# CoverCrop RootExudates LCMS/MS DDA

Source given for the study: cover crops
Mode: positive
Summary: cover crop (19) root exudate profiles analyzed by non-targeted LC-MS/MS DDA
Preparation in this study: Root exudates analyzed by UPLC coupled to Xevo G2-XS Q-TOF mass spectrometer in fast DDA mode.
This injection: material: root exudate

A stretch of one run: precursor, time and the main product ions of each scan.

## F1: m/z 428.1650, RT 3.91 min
86.0562;4
86.0623;6
86.0981;6
89.0586;7
89.0643;5
113.0586;6
116.0711;8
144.0778;4
149.0227;100
160.0438;8
185.1625;9
185.1717;4
186.1702;9
188.0717;24
193.0531;9
207.0661;6
213.1618;11
214.1594;6
216.0653;44
241.1107;5
322.1329;5
410.2078;5
428.1598;8

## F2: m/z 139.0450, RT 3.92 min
62.0191;13
63.0221;13
65.0368;13
77.0360;13
77.0423;18
78.0377;14
78.0487;61
79.0301;13
81.0295;18
85.0273;86
85.0336;77
86.0382;71
87.0298;18
89.0415;79
90.0449;48
91.0512;33
91.0607;18
92.0588;13
93.0567;16
93.0713;17
93.0774;31
95.0507;50
96.0633;31
97.0085;32
97.0775;14
99.0147;41
99.0402;84
99.0488;16
109.0607;15
113.0391;100
114.0530;23
115.0559;95
121.0283;15
121.0411;18
124.0571;63
137.0339;14

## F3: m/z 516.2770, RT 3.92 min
87.0440;23
89.0602;65
99.0441;34
111.0477;11
125.0594;10
131.0692;10
133.0825;34
133.0889;100
137.0574;13
143.1157;10
155.0649;12
155.0730;46
171.1176;10
173.0864;12
177.0941;10
177.1035;12
177.1134;18
178.0878;19
199.0963;23
214.0983;10
217.1035;18
217.1136;13
227.1882;15
229.1185;10
240.1623;10
261.1289;18
286.1408;10
302.1265;16
305.1573;11
368.6761;10
411.2152;12
436.1714;12
456.2167;10
485.2585;11
499.2747;19
516.2831;13

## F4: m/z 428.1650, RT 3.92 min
86.0589;5
89.0567;5
89.0623;14
91.0557;5
112.1143;7
113.0614;5
116.0693;5
116.0777;6
116.0847;5
120.0835;5
141.0214;5
148.0425;6
149.0237;100
150.0272;10
185.1651;10
185.1790;9
186.1766;10
188.0665;7
188.0739;6
193.0495;6
193.0588;10
207.0593;6
209.0844;5
213.1619;10
214.1649;5
216.0672;25
226.0910;5
237.0743;5
237.0820;5
281.1017;6
282.1144;5
300.1788;5
329.0868;7
346.1602;7
382.1734;5
411.1906;8

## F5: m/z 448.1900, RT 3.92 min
99.0089;9
157.0499;100
216.1264;14

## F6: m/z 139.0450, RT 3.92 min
55.0571;13
57.9340;18
65.0359;13
67.0584;21
70.0673;20
78.0290;13
78.0470;14
79.0522;15
80.9497;34
80.9744;17
81.0458;16
81.0680;11
85.0300;79
89.0376;51
91.0555;41
93.0323;32
93.0541;12
95.0478;23
95.0540;25
99.0108;27
109.0632;11
110.0241;14
111.0412;14
113.0323;22
113.0399;100
114.0336;15
121.0280;56
124.0249;13
124.0496;47
137.0455;18
137.0642;18

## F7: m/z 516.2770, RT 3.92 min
87.0451;24
89.0596;37
99.0448;70
111.0473;19
114.0968;11
125.0596;12
127.0443;15
133.0857;100
137.0576;11
146.1040;9
149.0247;20
153.0961;9
155.0686;63
155.0810;21
173.0849;15
177.1114;16
178.0851;20
178.1209;10
199.0980;22
207.0648;12
210.0733;10
213.1469;10
243.1166;10
257.8534;10
258.1457;10
261.1330;21
303.1801;11
305.1613;14
310.1533;11
317.1710;10
331.1736;10
471.2533;11
473.2689;9
499.1955;10
499.2595;10
499.2758;20

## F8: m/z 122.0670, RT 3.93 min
77.0392;84
79.0542;100
80.0478;13
80.0602;7
80.0649;17
81.0428;9
83.0669;4
91.0506;4
103.0566;4
105.0685;4
106.0662;96
107.0492;25
107.0717;67
107.0800;19
108.0589;10
108.0717;5
120.0777;26

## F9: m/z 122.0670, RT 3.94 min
63.0226;5
67.0548;12
77.0366;14
77.0418;14
77.0468;5
78.0371;6
78.0436;12
79.0544;66
80.0513;5
80.0566;13
81.0574;10
82.0550;5
90.0521;13
91.0546;10
92.0653;4
93.0610;5
93.0707;6
94.0601;4
95.0595;7
97.0077;5
97.0790;8
103.0562;14
104.0510;5
105.0175;6
105.0729;6
106.0661;100
107.0463;30
107.0588;12
107.0723;34
108.0502;5
108.0584;16
108.0754;5
108.0828;9
118.8634;4
120.0773;14

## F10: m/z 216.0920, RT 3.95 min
70.0292;10
83.0870;12
98.0240;100
99.0274;4
115.0537;13
116.0316;4
116.0387;5
127.0549;7
135.0625;5
142.0674;8
143.0713;12
143.0795;13
144.0818;22
158.0697;5
160.0749;4
170.0586;14
172.0731;12
172.0825;6
173.0874;4
174.0957;5
188.0717;29

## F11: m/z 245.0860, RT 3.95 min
70.0649;38
91.0528;21
91.0590;35
105.0701;34
107.0841;18
115.0573;46
119.0852;38
121.0640;29
128.0619;100
129.0666;22
129.0753;52
130.0864;21
135.0797;26
135.0886;20
141.0689;33
142.0795;95
143.0820;32
143.0911;48
145.0691;32
153.0732;33
154.0761;30
155.0909;23
156.0933;97
157.0969;57
159.0834;62
159.1162;19
160.0880;29
163.0525;24
165.0705;25
169.0601;30
170.0743;27
171.0831;20
171.1200;33
184.0880;61
188.0866;36
212.0820;19

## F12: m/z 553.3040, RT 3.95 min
138.0299;100
156.0363;7
156.0431;7
177.1011;5
184.1075;5
207.0710;9
211.1447;13
212.0988;11
229.1573;55
273.1218;9
300.0786;5
309.1416;7
325.1772;5
325.1914;13
326.1766;6
343.2026;16
377.2185;4
403.2659;5
440.2531;22
465.1660;4
477.1113;5
536.2120;11
536.2515;5
